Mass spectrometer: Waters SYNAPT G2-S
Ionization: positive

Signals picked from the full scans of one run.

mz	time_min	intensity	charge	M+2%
301.2150	7.63	1.9e3	-	-
337.2360	7.63	1.6e3	-	-
171.9927	7.63	1.5e3	-	-
121.9663	7.63	1.1e3	-	-
247.2412	7.63	1.1e3	-	-
105.0334	7.63	1.0e3	-	-
259.8926	7.63	1.0e3	-	-
140.9513	7.63	9.2e2	-	-
124.9645	7.63	8.9e2	-	-
467.1428	7.63	7.8e2	-	-
413.1918	7.63	7.2e2	-	-
393.2031	7.63	6.4e2	-	-
106.9789	7.63	5.7e2	-	-
122.0192	7.66	2.5e3	-	-
133.9746	7.66	1.9e3	-	-
336.1740	7.66	1.4e3	-	-
213.8882	7.66	1.3e3	-	-
392.1584	7.66	1.1e3	-	-
293.1722	7.66	8.0e2	-	-
426.1373	7.66	7.9e2	-	-
109.1011	7.66	7.2e2	-	-
405.1671	7.66	7.1e2	-	-
287.1995	7.66	5.8e2	-	-
117.9595	7.70	2.1e3	-	-
144.9821	7.70	1.9e3	-	-
89.9398	7.70	1.8e3	-	-
277.0815	7.70	1.5e3	-	-
245.1362	7.70	1.4e3	-	-
392.1526	7.70	1.4e3	-	-
199.1801	7.70	8.7e2	-	-
304.2996	7.70	8.1e2	-	-
120.9651	7.70	7.1e2	-	-
142.9659	7.70	6.3e2	-	-
176.9717	7.70	5.7e2	-	-
297.1847	7.73	2.1e3	-	-
331.1893	7.73	1.9e3	-	-
100.9566	7.73	1.8e3	-	-
165.9907	7.73	1.6e3	-	-
261.1457	7.73	9.8e2	-	-
453.1521	7.73	9.2e2	-	-
